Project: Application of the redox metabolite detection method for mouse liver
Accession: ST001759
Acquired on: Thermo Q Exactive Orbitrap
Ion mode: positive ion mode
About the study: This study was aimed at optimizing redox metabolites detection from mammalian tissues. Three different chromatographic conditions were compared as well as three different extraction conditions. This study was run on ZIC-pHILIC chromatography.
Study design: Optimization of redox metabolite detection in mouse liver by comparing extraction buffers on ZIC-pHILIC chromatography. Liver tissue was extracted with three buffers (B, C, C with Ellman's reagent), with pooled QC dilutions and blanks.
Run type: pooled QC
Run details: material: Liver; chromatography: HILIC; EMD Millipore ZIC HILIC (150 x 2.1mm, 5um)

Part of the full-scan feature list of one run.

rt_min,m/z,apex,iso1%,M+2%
8.24,213.185,2.3e4,-,-
8.24,354.285,2.2e4,-,-
8.24,131.086,2.1e4,-,-
8.24,317.149,1.8e4,-,-
8.27,186.944,5.0e4,-,-
8.27,96.957,4.2e4,-,-
8.27,143.040,3.7e4,-,-
8.27,194.154,2.4e4,-,-
8.29,236.014,6.5e4,-,-
8.29,136.950,5.4e4,-,-
8.29,122.006,3.4e4,-,-
8.32,188.176,6.6e4,-,-
8.32,168.946,5.4e4,-,-
8.32,155.118,5.4e4,-,-
8.32,520.436,4.2e4,-,-
8.32,268.893,3.7e4,-,-
8.32,203.956,3.0e4,-,-
8.32,179.128,2.9e4,-,-
8.32,404.236,2.8e4,-,-
8.32,476.198,2.7e4,-,-
8.32,116.017,2.6e4,-,-
8.32,174.112,2.0e4,-,-
8.32,211.181,2.0e4,-,-
8.32,270.315,1.9e4,-,-
8.34,262.128,7.5e4,-,-
8.34,234.918,7.5e4,-,-
8.34,87.044,6.6e4,-,-
8.34,154.134,4.0e4,-,-
8.34,180.045,3.6e4,-,-
8.34,239.128,3.0e4,-,-
8.34,308.885,2.9e4,-,-
8.34,198.113,2.8e4,-,-
8.34,226.937,2.5e4,-,-
8.34,153.993,2.4e4,-,-
8.34,452.395,2.2e4,-,-
8.34,361.222,2.1e4,-,-
8.34,189.149,2.0e4,-,-
8.37,223.097,3.1e4,-,-
8.37,137.984,3.0e4,-,-
8.37,177.112,2.8e4,-,-
8.37,150.092,1.9e4,-,-
8.39,117.960,3.5e4,-,-
8.39,166.065,2.7e4,-,-
8.39,344.088,2.2e4,-,-
8.39,124.076,1.8e4,-,-
8.42,158.986,5.1e4,-,-
8.42,274.910,3.8e4,-,-
8.42,378.150,3.8e4,-,-
8.42,144.175,2.7e4,-,-
8.42,178.108,2.7e4,-,-
8.42,154.086,2.4e4,-,-
8.44,90.055,6.7e4,-,-
8.44,208.133,1.8e4,-,-
8.44,210.170,1.7e4,-,-
8.47,326.147,2.5e4,-,-
8.47,143.154,2.2e4,-,-
8.50,169.086,2.7e4,-,-
8.50,191.128,2.4e4,-,-
8.50,134.081,2.3e4,-,-
8.50,186.983,2.2e4,-,-
8.50,196.126,2.1e4,-,-
8.50,367.245,1.9e4,-,-
8.52,222.005,5.8e4,-,-
8.52,220.971,3.3e4,-,-
8.52,82.014,3.0e4,-,-
8.52,225.035,3.0e4,-,-
8.52,74.094,2.7e4,-,-
8.52,406.132,2.3e4,-,-
8.52,175.133,2.1e4,-,-
8.55,180.160,3.5e4,-,-
8.55,238.180,2.8e4,-,-
8.57,174.087,4.7e4,-,-
8.57,202.961,4.7e4,-,-
8.57,176.128,2.8e4,-,-
8.57,164.128,2.6e4,-,-
8.60,141.999,3.5e4,-,-
8.62,263.074,4.3e4,-,-
8.62,129.066,4.0e4,-,-
8.62,170.118,2.9e4,-,-
8.62,234.134,2.7e4,-,-
8.62,257.004,2.0e4,-,-
8.65,549.413,7.1e4,43,-
8.65,316.188,6.8e4,-,-
8.65,263.011,4.7e4,-,-
8.65,499.205,4.4e4,-,-
8.65,399.098,3.7e4,-,-
8.65,164.030,3.6e4,-,-
8.65,339.131,2.9e4,-,-
8.65,551.218,2.7e4,-,-
8.65,296.117,2.2e4,-,-
8.65,179.128,2.1e4,-,-
8.65,336.105,1.9e4,-,-
8.67,535.119,5.9e4,-,-
8.67,457.158,4.4e4,-,-
8.67,124.024,3.8e4,-,-
8.67,219.018,3.3e4,-,-
8.67,378.053,3.1e4,-,-
8.67,203.042,2.9e4,-,-
8.67,98.975,2.7e4,-,-
8.67,291.253,2.6e4,-,-
